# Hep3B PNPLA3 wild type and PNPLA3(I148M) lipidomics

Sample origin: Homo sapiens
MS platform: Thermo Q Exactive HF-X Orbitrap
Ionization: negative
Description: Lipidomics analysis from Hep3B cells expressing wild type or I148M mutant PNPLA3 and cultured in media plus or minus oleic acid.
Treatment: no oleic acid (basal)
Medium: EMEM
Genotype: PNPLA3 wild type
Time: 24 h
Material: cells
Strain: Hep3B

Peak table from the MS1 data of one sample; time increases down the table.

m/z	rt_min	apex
1477.0986	10.59	3.2e5
1574.0984	10.59	1.4e5
1491.1110	10.59	1.1e5
1465.0821	10.59	1.0e5
1587.1056	10.60	8.9e4
747.9385	10.62	3.7e5
688.4948	10.62	1.8e5
737.5376	10.62	1.7e5
945.5115	10.62	1.4e5
1503.1128	10.62	1.3e5
747.9576	10.63	2.7e5
1518.1215	10.63	2.6e5
214.4225	10.63	2.2e5
748.2032	10.63	1.7e5
797.6459	10.63	1.3e5
787.5235	10.63	9.5e4
748.4896	10.65	2.6e5
483.4416	10.65	9.3e4
738.5406	10.66	1.4e5
831.5278	10.66	1.3e5
741.6474	10.68	2.9e5
742.6344	10.68	1.5e5
241.9958	10.68	9.0e4
534.4888	10.69	3.4e5
772.5156	10.69	2.2e5
843.3788	10.69	1.3e5
864.5766	10.69	1.3e5
1621.1129	10.69	1.3e5
570.4653	10.69	1.0e5
820.5713	10.71	1.6e5
792.5481	10.71	1.4e5
857.8359	10.71	1.4e5
212.6400	10.71	1.1e5
851.0299	10.71	9.7e4
481.4629	10.71	8.0e4
481.3321	10.72	2.1e5
980.5194	10.72	1.3e5
1026.2549	10.72	1.2e5
1025.2529	10.72	1.1e5
236.1051	10.72	8.6e4
1656.1205	10.74	3.1e5
1453.0945	10.75	2.8e5
212.6456	10.75	8.7e4
1683.1400	10.77	1.4e5
886.5047	10.77	1.2e5
297.1622	10.77	9.1e4
473.2825	10.78	3.1e5
722.6161	10.78	2.4e5
365.3426	10.80	3.5e5
686.4772	10.80	3.1e5
781.6320	10.80	2.3e5
880.4876	10.80	1.9e5
771.5187	10.80	1.3e5
325.1842	10.81	1.5e5
473.3445	10.81	1.5e5
329.2336	10.81	1.3e5
467.4470	10.81	1.2e5
315.2539	10.81	1.2e5
752.5753	10.81	1.1e5
761.5338	10.83	3.6e5
796.5142	10.83	3.4e5
732.4966	10.83	2.8e5
475.3604	10.83	2.5e5
562.2291	10.83	2.4e5
557.2289	10.83	2.1e5
453.4314	10.83	1.8e5
732.6256	10.83	1.8e5
479.3518	10.83	1.6e5
483.4418	10.83	1.5e5
559.2275	10.83	1.4e5
724.4932	10.83	1.1e5
831.6477	10.83	8.9e4
505.3510	10.84	3.1e5
560.2283	10.84	2.8e5
719.5862	10.84	2.7e5
1582.1044	10.84	2.5e5
311.1686	10.84	2.5e5
1447.1233	10.84	2.4e5
565.2302	10.84	2.3e5
815.6520	10.84	2.3e5
455.4109	10.84	2.1e5
439.4156	10.84	2.1e5
709.4823	10.84	1.8e5
873.5506	10.84	1.8e5
822.5300	10.84	1.8e5
685.4816	10.84	1.7e5
425.4002	10.84	1.6e5
798.5313	10.84	1.4e5
411.3844	10.84	1.3e5
1568.0662	10.85	2.0e5
750.5929	10.87	3.1e5
1594.0845	10.87	2.1e5
763.9055	10.87	1.5e5
735.5815	10.87	1.4e5
767.5205	10.87	1.3e5
474.2858	10.87	1.2e5
768.6786	10.89	3.2e5
756.4116	10.89	3.0e5
750.9159	10.89	1.8e5
769.6963	10.89	1.4e5
762.3806	10.90	1.9e5
762.9058	10.91	3.4e5
762.1346	10.91	2.6e5
1471.0476	10.91	2.0e5
892.4663	10.93	2.7e5
913.5720	10.96	1.8e5
783.9036	10.97	2.6e5
847.5364	10.99	3.4e5
771.2708	10.99	2.9e5
879.5911	10.99	2.0e5
302.8276	10.99	1.8e5
777.9406	11.00	2.8e5
1578.0561	11.01	3.5e5
795.0144	11.03	2.1e5
722.5361	11.04	2.4e5
840.5744	11.06	2.8e5
1642.0927	11.06	2.3e5
720.4983	11.07	2.6e5
806.5728	11.07	2.6e5
802.6475	11.09	3.1e5
206.6401	11.09	2.4e5
761.5329	11.09	2.2e5
761.5803	11.09	2.0e5
801.5520	11.09	1.8e5
819.6809	11.10	3.2e5
816.5306	11.10	1.8e5
1627.0900	11.10	1.6e5
206.8911	11.10	1.6e5
746.5139	11.12	2.8e5
956.5199	11.12	2.6e5
827.1298	11.12	1.9e5
200.6449	11.12	1.2e5
928.6070	11.13	2.9e5
206.6455	11.13	2.0e5
439.4156	11.13	1.6e5
685.4815	11.13	1.5e5
1587.1301	11.15	3.2e5
768.5465	11.15	2.3e5
782.5325	11.15	1.9e5
827.0065	11.17	2.7e5
1594.0973	11.17	2.0e5
906.5025	11.19	2.9e5
1660.1510	11.20	1.9e5
1644.1133	11.20	1.8e5
864.5708	11.22	3.4e5
1446.0535	11.22	3.3e5
734.4977	11.22	2.4e5
753.5307	11.23	1.5e5
1566.0724	11.25	3.6e5
921.5667	11.25	3.4e5
248.9601	11.26	2.0e5
856.5866	11.26	1.9e5
1593.0932	11.28	3.4e5
900.5700	11.29	3.3e5
1574.0423	11.29	3.0e5
814.5387	11.29	1.8e5
522.4891	11.31	1.9e5
738.8648	11.32	2.7e5
880.5983	11.32	2.4e5
751.5882	11.32	2.2e5
1572.0994	11.32	2.1e5
733.6858	11.32	1.6e5
732.6972	11.33	3.3e5
744.3889	11.33	3.2e5
1600.0557	11.33	2.4e5
481.3325	11.33	1.7e5
802.1377	11.36	2.3e5
1617.0930	11.38	3.6e5
1533.0647	11.38	3.1e5
764.4198	11.38	2.8e5
232.9313	11.39	2.6e5
221.6383	11.39	2.3e5
311.1685	11.39	2.2e5
809.2263	11.39	2.1e5
200.6403	11.39	1.7e5
764.1298	11.41	3.5e5
221.3936	11.41	2.8e5
221.6438	11.41	2.2e5
771.7387	11.41	2.1e5
798.5292	11.42	2.9e5
302.8289	11.42	2.6e5
894.4816	11.42	2.6e5
1562.1262	11.42	2.2e5
731.6228	11.42	2.1e5
200.6448	11.42	1.9e5
1669.1249	11.44	3.6e5
1514.0516	11.44	2.0e5
222.8777	11.44	1.6e5
701.5848	11.45	2.3e5
1480.0410	11.45	2.0e5
1299.7770	11.46	2.8e5
299.9188	11.46	1.8e5
1587.1409	11.48	2.7e5
747.6161	11.48	2.3e5
1506.0576	11.52	1.1e5
898.5698	11.52	1.1e5
894.5487	11.52	1.0e5
819.5530	11.52	9.3e4
821.6679	11.52	8.7e4
1472.0676	11.54	3.2e5
